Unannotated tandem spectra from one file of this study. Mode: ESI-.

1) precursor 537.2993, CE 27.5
537.3012 632
519.2019 186
465.2276 249
374.4352 143
333.0752 141
324.4038 137
277.1090 311
261.1130 139
260.1052 198
259.0978 307
229.0874 138
217.1231 115
205.1229 999
174.2209 120
123.0805 122
121.0645 200
99.0800 123
59.0124 212

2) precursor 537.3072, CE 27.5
537.3075 199
193.0499 999
178.0263 345
175.0391 11
160.0159 17
149.0597 183
139.0390 17
137.0233 49
134.0361 550
133.0285 13

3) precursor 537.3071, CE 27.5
537.3072 167
194.0531 26
193.0499 999
192.9822 10
178.0263 336
175.0392 15
160.0158 18
149.0597 169
139.0390 19
137.0232 58
135.0392 12
134.0361 533
133.0282 14
116.9274 11

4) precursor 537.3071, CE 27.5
537.3076 169
194.0527 16
193.0499 999
192.9813 10
178.0263 318
175.0392 13
160.0156 18
149.0597 179
139.0388 13
137.0233 48
134.0361 553
133.0285 14

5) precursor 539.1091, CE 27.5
539.1068 999
395.0658 61
377.1508 91
376.1486 161
375.1440 65
283.0131 43
241.0021 137
225.0077 48
167.0342 44
165.0547 42
161.0447 89
153.0546 300
125.0231 65
101.0231 90
99.0437 223
96.9587 530
59.0124 96
57.0331 194

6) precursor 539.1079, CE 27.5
539.1077 999
395.0664 98
271.0248 136
241.0018 67
225.0064 69
207.0656 155
165.0551 148
161.0446 120
138.0311 110
135.0442 67
125.0232 64
101.0230 127
99.0438 280
98.9546 77
96.9587 574
71.0125 66
59.0124 186
57.0332 216

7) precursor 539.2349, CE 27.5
539.2322 117
437.2030 151
395.1924 999
377.1830 80
263.1500 202
161.0454 61
131.0338 54
125.0230 306
113.0229 61
101.0230 317
99.0438 550
89.0230 132
85.0281 100
83.0122 47
73.0280 54
71.0124 165
59.0124 719
57.0332 519

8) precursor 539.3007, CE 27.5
219.1389 13
101.0231 12
71.0124 16
61.9869 999
59.0125 39

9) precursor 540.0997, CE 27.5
477.1040 999
331.0459 359
330.0382 460
316.0221 126
315.0148 343
314.0436 48
287.0198 184
285.0417 28
271.0248 205
270.0175 30
259.0248 94
243.0299 82
231.0296 34
215.0347 31
203.0338 32
178.9975 26
151.0025 46
61.9869 367

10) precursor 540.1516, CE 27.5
364.1054 29
250.0721 24
206.0817 999
174.0404 12
164.0708 287
114.0182 20
96.9681 11
96.9588 51
59.0124 32
58.0284 429

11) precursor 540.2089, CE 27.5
540.2088 999
522.1979 23
496.2201 45
425.1820 170
424.1982 97
161.0448 48
115.0023 166
113.0231 69
101.0230 122
99.0072 28
89.0229 18
88.0390 110
85.0280 103
83.0123 39
73.0281 66
71.0124 439
59.0124 105
57.0332 21

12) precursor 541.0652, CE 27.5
423.1294 12
367.1399 29
287.1282 10
167.0341 11
117.9272 28
117.0180 288
116.9272 999
116.8948 13
99.9243 66
99.0074 18
73.0280 98

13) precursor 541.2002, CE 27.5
523.3434 578
505.3329 53
423.2549 72
417.3011 54
405.2434 61
385.2388 47
367.2275 31
339.2332 34
261.1133 999
260.1046 36
259.0974 187
244.1106 82
233.1180 823
217.1223 85
215.1073 82
149.0596 110
61.9869 44
59.0124 941

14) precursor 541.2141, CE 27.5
541.2142 115
439.1819 115
397.1717 999
379.1611 266
235.1185 210
161.0446 136
125.0231 246
113.0231 173
101.0230 396
99.0438 320
99.0074 47
89.0229 79
85.0281 154
83.0124 64
73.0281 106
71.0124 307
59.0124 465
57.0332 370

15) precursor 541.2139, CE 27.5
541.2151 119
439.1821 121
397.1717 999
379.1614 242
235.1184 193
161.0445 147
125.0231 251
113.0231 163
101.0230 408
99.0437 326
99.0075 47
89.0230 72
85.0281 165
83.0124 53
73.0281 110
71.0124 290
59.0124 446
57.0332 351

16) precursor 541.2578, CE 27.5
506.2824 29
505.2811 999
431.2438 122
413.2337 158
285.2070 91
267.1965 20
163.0391 236
145.0760 12
145.0284 994
121.0283 29
119.0489 304
118.0412 18
117.0333 149
91.0386 14
59.0125 17

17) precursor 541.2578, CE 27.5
506.2830 38
505.2810 999
431.2438 104
413.2339 138
285.2072 76
267.1975 19
163.0391 243
146.0320 10
145.0725 12
145.0283 945
133.0285 11
121.0282 37
119.0489 306
118.0416 10
117.0332 151
59.0123 14

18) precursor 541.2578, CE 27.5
541.2567 54
506.2843 59
505.2810 999
431.2438 105
413.2339 123
405.2659 24
285.2071 66
267.1970 29
163.0390 283
152.9946 31
146.0316 19
145.0283 917
121.0282 21
119.0489 325
118.0411 17
117.0332 137
78.9576 46
59.0124 12

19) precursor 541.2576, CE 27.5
506.2809 20
505.2811 999
431.2443 98
413.2336 147
285.2070 86
267.1962 19
163.0391 239
146.0315 12
145.0706 10
145.0283 943
144.9803 10
121.0284 30
119.0489 270
118.0414 20
117.0333 143

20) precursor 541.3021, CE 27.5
541.3026 999
505.2807 99
441.2838 41
335.2595 204
333.2439 44
247.1697 60
219.1747 27
163.0388 27
145.0283 116
119.0490 44
117.0333 21
101.0232 63
89.0229 34
85.0280 34
83.0123 25
73.0279 25
71.0124 77
59.0124 132

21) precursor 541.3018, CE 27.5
541.3022 999
497.3110 21
335.2596 250
333.2446 51
145.0282 15
133.0494 17
119.0491 14
113.0231 15
111.0073 16
101.0230 66
87.0074 20
85.0281 51
83.0124 22
73.0279 31
72.9918 13
71.0123 72
61.9869 48
59.0124 132

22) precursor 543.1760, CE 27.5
507.1292 22
367.1371 13
118.9249 19
117.9273 21
116.9272 48
96.9587 999
96.9338 16
79.9558 21
78.9576 13

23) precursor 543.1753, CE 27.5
167.0704 39
96.9820 12
96.9587 999
96.9318 12
79.9559 19
78.9576 24

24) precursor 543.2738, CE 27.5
508.3003 15
507.2964 460
164.0421 12
163.0390 982
162.9853 12
145.0284 44
119.0489 999
119.0157 14
117.0331 12

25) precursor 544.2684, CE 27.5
544.2683 37
457.2364 195
171.0054 37
152.9947 999
150.9792 18
96.9682 56
78.9576 417

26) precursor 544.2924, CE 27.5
415.2505 67
398.0869 23
324.1351 11
163.0396 10
145.0283 41
144.8718 19
128.8769 30
128.0340 999
127.9968 13
119.0488 29
117.0333 12
78.9576 12

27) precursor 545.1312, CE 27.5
239.0559 999
195.0654 25
179.0343 239
177.0549 142
163.0390 28
149.0598 222
135.0445 12
133.0647 46
131.0490 17
125.0234 12
121.0280 18
107.0489 90
96.9587 506
91.0540 25
91.0177 10
87.0074 20
79.9560 10
72.9916 62

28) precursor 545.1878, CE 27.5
545.1857 86
443.1563 140
401.1455 999
383.1349 97
269.1032 163
161.0445 112
143.0339 63
131.0338 85
125.0231 386
113.0230 97
101.0230 326
99.0437 583
89.0230 188
85.0281 119
73.0281 75
71.0124 277
59.0124 780
57.0332 525

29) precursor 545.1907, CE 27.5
96.9834 15
96.9587 999
96.9310 10
82.9527 33
79.9559 17
78.9576 17

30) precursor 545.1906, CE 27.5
96.9834 15
96.9587 999
82.9526 15
79.9559 19
78.9576 28

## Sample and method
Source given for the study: Ginkgo biloba
Mass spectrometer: Q Exactive
Title: Reference metabolome of Ginkgo biloba, several tissues, redundant spectra removed
